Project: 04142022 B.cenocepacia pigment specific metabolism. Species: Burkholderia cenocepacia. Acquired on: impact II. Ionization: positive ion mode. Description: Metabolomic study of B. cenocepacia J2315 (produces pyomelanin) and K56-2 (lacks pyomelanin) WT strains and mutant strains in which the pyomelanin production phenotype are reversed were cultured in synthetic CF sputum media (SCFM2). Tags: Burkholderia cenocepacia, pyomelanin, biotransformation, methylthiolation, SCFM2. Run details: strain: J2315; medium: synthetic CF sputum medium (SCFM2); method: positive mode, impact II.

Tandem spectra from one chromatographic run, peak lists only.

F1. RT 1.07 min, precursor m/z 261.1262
m/z	intensità
261.1284	9999
136.0744	2049
113.0703	466
107.0485	1736
70.0629	775

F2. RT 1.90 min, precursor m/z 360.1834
m/z	intensità
360.1832	3894
285.1457	578
195.0844	784
194.0807	5668
138.0254	623
137.0224	9999
129.1386	359
86.0952	476
72.0791	505

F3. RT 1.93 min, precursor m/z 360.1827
m/z	intensità
360.1839	3405
302.1718	364
285.1448	335
282.1823	465
195.0836	656
194.0809	4912
146.1654	343
138.0257	709
137.0226	9999
72.0790	330

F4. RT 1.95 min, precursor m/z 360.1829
m/z	intensità
360.1832	4143
285.1436	430
282.1807	401
195.0840	541
194.0806	5776
146.1642	449
138.0256	918
137.0225	9999
129.1374	417
112.1109	323
86.0946	472
72.0789	465

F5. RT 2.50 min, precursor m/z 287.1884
m/z	intensità
275.1131	6708
261.0981	9999
258.1117	741
257.1035	3518
247.1177	1326
246.1100	456
245.1031	5488
233.1036	1636
230.1159	3545
229.1087	2395
217.1084	535
202.1198	686
201.1136	936
187.0972	564
157.1336	536
124.0724	456
123.0655	5771
111.0647	648
110.0576	937
86.0948	654
81.0429	594

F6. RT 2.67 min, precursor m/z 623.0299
m/z	intensità
623.0317	9999
558.0186	2618
540.0076	6817
477.9888	4085
475.9897	3372
455.9903	2087
415.9737	2388
413.9773	1837
393.9709	3923
331.9542	2504
269.9362	1503

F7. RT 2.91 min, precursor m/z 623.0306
m/z	intensità
623.0321	9694
558.0167	3868
540.0070	9999
477.9875	5362
475.9941	4342
455.9884	3895
413.9772	3180
393.9708	3486
331.9537	2688
289.9416	2082

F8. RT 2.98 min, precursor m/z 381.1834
m/z	intensità
381.1838	9999
372.6704	627
372.1793	927
354.1354	1316
327.0867	579
309.0774	449
297.0764	814
86.0589	4082
72.0793	672

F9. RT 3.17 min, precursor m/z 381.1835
m/z	intensità
381.1838	9999
372.6764	673
372.1812	1078
354.1340	1129
344.1812	371
340.1549	381
327.0933	634
297.0767	655
256.1244	372
242.0703	384
86.0587	3535
83.0847	465
72.0794	795

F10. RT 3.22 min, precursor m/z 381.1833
m/z	intensità
381.1842	9999
372.6773	980
372.1791	1194
354.1357	1072
327.0867	416
297.0767	643
256.1241	373
245.1861	407
113.0694	349
86.0590	3693
83.0838	312
72.0796	606
70.0636	402

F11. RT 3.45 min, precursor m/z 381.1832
m/z	intensità
381.1842	9999
372.6775	693
372.1788	1293
354.1343	1528
327.0889	607
309.0795	487
299.1292	405
297.0786	744
256.1218	354
131.0807	306
86.0588	4504
83.0840	375
72.0794	776
70.0637	428

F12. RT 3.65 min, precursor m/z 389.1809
m/z	intensità
389.1814	9999
387.1851	2079
380.6755	628
380.1750	1293
378.1786	584
325.0715	693
297.0766	688
86.0585	1909
82.0641	721
70.0637	1892

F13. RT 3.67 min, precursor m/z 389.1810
m/z	intensità
389.1807	9999
387.1839	1919
380.1741	967
325.0729	440
297.0795	659
86.0588	1605
82.0636	776
70.0635	1439

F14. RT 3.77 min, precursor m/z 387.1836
m/z	intensità
387.1837	9999
380.1745	2578
378.1793	1611
354.1364	964
309.0778	1101
297.0770	1216
86.0585	2944
82.0633	2206
70.0638	2514

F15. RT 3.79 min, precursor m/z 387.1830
m/z	intensità
387.1841	9999
380.6758	1212
380.1761	2148
378.1783	2163
371.2278	1051
371.1693	873
354.1339	887
327.0874	1151
325.0707	1160
297.0758	1720
245.1829	999
169.1344	1228
86.0587	3415
82.0635	2048
70.0635	4143

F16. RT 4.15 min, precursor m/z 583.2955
m/z	intensità
499.2751	619
498.7687	1468
352.1865	794
233.1200	1138
232.1177	9999
187.1070	1017
159.1123	1140
147.0739	503
86.0952	577

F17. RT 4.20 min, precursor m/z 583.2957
m/z	intensità
499.2716	800
498.7717	961
352.1856	589
233.1204	1197
232.1176	9999
187.1079	799
172.0948	810
159.1133	1230
147.0744	456
128.0704	552
104.0694	435

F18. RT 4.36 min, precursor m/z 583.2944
m/z	intensità
583.2979	438
352.1863	776
233.1214	1001
232.1177	9999
187.1073	640
159.1125	1490
128.0697	437
111.0425	307

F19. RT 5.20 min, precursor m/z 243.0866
m/z	intensità
243.0874	9999
216.0763	1246
200.0809	340
199.0688	749
198.0658	4035
173.0899	307
172.0865	4340
170.0700	849
145.0755	980
130.0641	625
103.0528	397

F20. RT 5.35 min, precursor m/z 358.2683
m/z	intensità
245.1870	576
227.1751	3601
200.1850	494
199.1804	4563
87.0982	723
86.0952	9999

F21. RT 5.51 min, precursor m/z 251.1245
m/z	intensità
251.1251	9999
202.0503	454
148.0396	278
120.0430	338

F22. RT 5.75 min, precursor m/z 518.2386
m/z	intensità
383.2100	387
291.1427	444
290.0852	520
289.0911	1777
288.0891	9999
273.0651	1220
253.1397	788
251.1277	1082
239.1751	469
211.1806	473
120.0797	343
112.1107	624
98.0957	453

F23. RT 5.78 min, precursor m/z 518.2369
m/z	intensità
383.2079	438
291.1462	834
290.0868	791
289.0918	1915
288.0887	9999
273.0654	1616
253.1399	736
251.1278	945
112.1111	862

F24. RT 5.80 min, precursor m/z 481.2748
m/z	intensità
254.1454	348
253.1406	4570
252.1291	1291
251.1253	9999
120.0808	334

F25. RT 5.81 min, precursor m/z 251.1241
m/z	intensità
251.1248	9999
202.0494	222
120.0428	265

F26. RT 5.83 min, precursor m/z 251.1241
m/z	intensità
251.1245	9999
202.0491	180
174.0540	118

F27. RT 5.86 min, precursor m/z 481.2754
m/z	intensità
253.1406	4812
252.1285	1473
251.1250	9999

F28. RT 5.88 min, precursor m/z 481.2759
m/z	intensità
254.1424	319
253.1400	6074
252.1286	1389
251.1245	9999

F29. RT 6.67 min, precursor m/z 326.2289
m/z	intensità
326.2299	9999
325.1978	1147

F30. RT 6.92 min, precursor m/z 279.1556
m/z	intensità
279.1564	9999
277.1398	1130
149.0221	525
144.0440	195

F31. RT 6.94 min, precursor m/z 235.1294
m/z	intensità
235.1302	9999
233.1112	640
151.0316	552

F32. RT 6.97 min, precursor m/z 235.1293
m/z	intensità
235.1298	9999
233.1120	520
151.0322	676

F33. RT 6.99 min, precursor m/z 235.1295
m/z	intensità
235.1304	9999
233.1099	426
151.0317	608

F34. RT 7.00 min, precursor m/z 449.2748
m/z	intensità
449.2754	3877
236.1333	522
235.1305	2304
138.0467	748
137.0451	9999
136.0615	559

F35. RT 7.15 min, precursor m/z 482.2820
m/z	intensità
482.2833	9999
464.2727	667
420.2427	335
412.2491	432
411.2468	1732
394.2390	449
393.2368	2295
349.2086	798

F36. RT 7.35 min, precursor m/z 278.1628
m/z	intensità
235.1659	5645
149.0220	9999
97.0992	4554
95.0839	5954
93.0683	5228
81.0688	4594

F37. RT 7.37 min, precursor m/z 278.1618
m/z	intensità
235.1667	4592
149.0226	9999
109.0998	4389
81.0689	4877

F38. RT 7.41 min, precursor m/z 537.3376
m/z	intensità
281.1720	3357
280.1599	1728
279.1564	9999

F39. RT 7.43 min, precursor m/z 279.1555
m/z	intensità
279.1564	9999
235.1670	56
149.0230	111
95.0846	72
81.0683	54

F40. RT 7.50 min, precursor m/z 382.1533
m/z	intensità
382.1544	5283
253.1083	334
251.1155	614
250.1117	4216
194.0496	2390
183.0508	738
182.0490	9999
170.0479	371

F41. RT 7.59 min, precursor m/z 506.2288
m/z	intensità
506.2280	1060
477.2101	1700
365.6632	1222
351.6642	853
283.1497	922
282.1440	4416
254.1136	2230
252.1347	626
237.0885	671
236.1393	3152
226.1184	2091
210.0941	1241
209.0918	9999
208.1071	572
196.1075	5585
184.0599	2317
169.0622	762
166.0492	3000
153.0653	1706
151.0494	724
110.0233	964
74.0587	573

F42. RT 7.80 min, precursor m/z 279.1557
m/z	intensità
279.1563	9999
277.2155	482
277.1782	357
149.0220	681
93.0680	198

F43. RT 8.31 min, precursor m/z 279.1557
m/z	intensità
279.1569	9999
277.2172	755
277.1358	4880
199.0853	2386
184.0933	480
183.0916	2213
156.0789	644
149.0228	1416
129.0677	707
93.0680	428
81.0683	546

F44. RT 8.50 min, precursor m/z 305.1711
m/z	intensità
305.1719	9999

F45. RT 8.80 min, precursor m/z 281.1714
m/z	intensità
281.1721	9999
279.1560	790
149.0229	525
105.0679	418
95.0848	746
93.0695	531
83.0848	561
81.0686	587

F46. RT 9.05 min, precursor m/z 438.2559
m/z	intensità
438.2571	9999
368.2248	405
367.2195	1760
349.2094	417
323.1936	577

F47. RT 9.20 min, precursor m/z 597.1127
m/z	intensità
597.1145	5878
589.1114	1584
588.6118	2296
588.1096	3706
579.1046	1213
568.5944	1031
560.5815	1889
560.0828	2307
559.5819	4228
559.0872	1000
551.0755	823
550.5754	1637
530.5593	1390
366.0569	2198
348.0463	1251
326.0273	3396
320.0515	923
308.0157	2556
219.0572	1515
186.0215	1727
168.0114	3340
76.0742	9999

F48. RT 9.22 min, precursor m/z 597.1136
m/z	intensità
597.1150	5395
589.1098	1376
588.6112	2125
588.1105	3442
579.1041	1138
560.5812	1709
560.0825	2480
559.5818	3728
550.5768	1832
530.5613	1180
378.0269	1847
366.0586	2580
358.0104	1352
348.0486	2746
327.0283	1162
326.0268	4504
320.0527	1177
308.0162	5082
219.0585	1732
186.0215	1916
168.0107	4958
76.0744	9999

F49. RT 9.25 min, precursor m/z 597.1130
m/z	intensità
597.1142	5268
589.1088	1373
588.6097	1916
588.1094	3056
579.1041	1196
560.5818	1496
560.0825	2619
559.5811	3708
551.0759	965
550.5770	1520
378.0270	1422
366.0584	2817
358.0114	1311
348.0476	3291
327.0276	967
326.0267	4450
320.0531	1148
308.0163	4921
219.0585	1808
186.0218	1835
168.0109	4995
76.0743	9999

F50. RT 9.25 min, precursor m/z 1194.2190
m/z	intensità
1194.2249	9999
1177.2140	337
1176.2152	411
1175.2163	692
1164.1962	355
1163.2003	788
1162.2026	1174
1161.1974	1843
1145.1848	308
1144.1948	440
1143.1890	620
1135.1783	304
1119.1560	306
1118.1516	638
1103.1565	331
1088.1196	296
1087.1323	462
1086.1305	841
1028.0883	372

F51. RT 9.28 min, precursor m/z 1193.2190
m/z	intensità
1193.2197	9999
1175.2058	424
1163.2029	594
1162.1985	682
1161.1958	1150
1143.1837	311
1118.1536	384
1086.1257	557

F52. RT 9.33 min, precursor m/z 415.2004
m/z	intensità
415.2013	9999
371.1386	1197
119.0842	497

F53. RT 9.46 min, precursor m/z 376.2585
m/z	intensità
376.2591	9999
302.1844	1361
293.1862	715
292.2012	2036
275.1761	771
218.1281	709
209.1282	1800
208.1458	550
126.0535	561
125.0701	364

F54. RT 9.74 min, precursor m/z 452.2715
m/z	intensità
452.2731	9999
382.2408	440
381.2362	1758
363.2232	527
337.2090	590

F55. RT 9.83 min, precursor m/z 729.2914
m/z	intensità
729.2933	9999
539.2129	588
471.1825	847
453.1740	1863
385.1475	1350
368.1387	494
367.1363	3576
299.1094	1305
282.1042	482
281.0992	4448
213.0732	680
195.0626	1362

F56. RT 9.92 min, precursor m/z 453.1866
m/z	intensità
453.1874	9999
381.2368	613

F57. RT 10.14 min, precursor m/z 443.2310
m/z	intensità
443.2324	9999
400.1747	337
399.1699	1225
119.0849	139

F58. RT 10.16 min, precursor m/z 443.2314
m/z	intensità
443.2328	9999
441.2242	51
415.1989	56
413.1857	160
400.1738	353
399.1711	1511
119.0845	55

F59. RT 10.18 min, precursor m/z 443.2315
m/z	intensità
443.2325	9999
414.1913	54
413.1865	153
400.1739	378
399.1701	1490

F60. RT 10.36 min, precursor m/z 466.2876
m/z	intensità
466.2887	9999
395.2525	2519
351.2249	762
159.0758	515
70.0263	537

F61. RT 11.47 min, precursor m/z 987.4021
m/z	intensità
987.4030	9999
625.2473	456
539.2092	862
453.1736	666
367.1362	677
281.1024	406

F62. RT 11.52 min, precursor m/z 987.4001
m/z	intensità
987.4037	9999
643.2569	358
557.2194	286
539.2102	482
471.1855	430
453.1727	677
367.1367	591
281.1004	252

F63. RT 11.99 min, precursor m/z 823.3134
m/z	intensità
823.3141	9999
752.2985	470
751.2947	1190
113.0589	5620
